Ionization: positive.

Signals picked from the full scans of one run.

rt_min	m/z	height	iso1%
9.08	419.228	9.7e1	-
9.09	129.061	2.4e1	-
9.10	826.276	9.6e1	-
9.10	487.117	6.9e1	-
9.10	200.983	5.1e0	-
9.11	281.104	1.1e2	-
9.11	827.284	9.2e1	-
9.11	249.114	1.3e1	-
9.12	1461.885	1.7e1	-
9.12	433.241	6.4e1	-
9.12	490.139	1.8e1	-
9.12	102.088	1.4e1	-
9.13	460.254	1.4e1	-
9.13	314.308	4.1e0	-
9.14	101.065	1.0e1	-
9.14	202.987	7.2e0	-
9.15	419.234	7.8e1	-
9.16	141.966	7.6e1	-
9.16	449.258	4.1e1	-
9.16	111.983	3.4e1	-
9.17	111.520	1.5e1	-
9.18	417.233	1.1e1	-
9.18	187.973	6.1e0	-
9.19	159.970	1.7e1	-
9.19	114.072	9.1e0	-
9.20	127.961	6.1e0	-
9.21	370.828	3.0e0	-
9.23	141.962	6.6e1	-
9.23	100.955	3.0e0	-
9.23	258.256	6.1e0	-
9.24	124.959	7.1e0	-
9.24	204.971	4.3e0	-
9.26	143.971	2.8e1	-
9.26	142.978	1.1e1	-
9.26	139.027	6.2e0	-
9.27	139.991	3.3e1	-
9.27	112.525	8.9e0	-
9.28	129.947	5.1e0	-
9.28	102.094	5.1e0	-
9.29	432.238	2.4e1	-
9.29	435.242	9.1e0	-
9.31	115.965	2.9e1	-
9.31	282.920	4.1e0	-
9.32	541.170	7.1e0	-
9.34	141.967	8.0e1	-
9.34	111.522	2.1e1	-
9.34	117.964	1.4e1	-
9.35	115.970	3.0e1	-
9.36	184.984	1.8e1	-
9.36	114.970	1.2e1	-
9.37	130.973	7.5e1	-
9.38	467.282	6.7e1	-
9.38	282.920	4.1e0	-
9.40	159.968	1.4e1	-
9.40	245.885	5.1e0	-
9.41	112.017	8.4e1	-
9.41	110.517	6.1e0	-
9.42	113.966	7.7e1	-
9.42	115.965	2.7e1	-
9.42	165.984	1.1e1	-
9.42	391.283	1.0e1	-
9.43	100.509	2.9e1	-
9.43	156.972	1.5e1	-
9.43	101.063	8.3e0	-
9.43	270.105	5.1e0	-
9.44	467.291	6.4e1	-
9.45	145.976	6.1e0	-
9.46	184.989	2.5e1	-
9.48	468.289	2.1e1	-
9.48	144.994	9.5e0	-
9.48	149.982	8.1e0	-
9.49	141.010	1.1e1	-
9.49	101.010	4.1e0	-
9.51	115.964	3.1e1	-
9.51	507.267	2.5e1	-
9.52	145.945	2.3e1	-
9.54	485.290	3.5e1	-
9.56	293.213	9.3e0	-
9.56	147.972	5.1e0	-
9.56	110.021	3.9e1	-
9.56	114.073	9.1e0	-
9.56	153.980	6.2e0	-
9.57	125.977	9.1e0	-
9.58	507.254	1.6e1	-
9.58	450.283	1.4e1	-
9.58	153.010	5.1e0	-
9.59	111.983	2.4e1	-
9.59	100.008	1.2e1	-
9.59	245.871	5.4e0	-
9.60	112.520	1.1e1	-
9.60	154.976	1.1e1	-
9.61	154.996	3.0e1	-
9.62	113.015	1.5e1	-
9.62	144.981	6.1e0	-
9.62	139.994	3.3e1	-
9.63	100.510	2.8e1	-
9.64	507.269	2.4e1	-
9.67	141.964	7.6e1	-
9.67	141.019	8.1e0	-
9.67	128.955	7.2e1	-
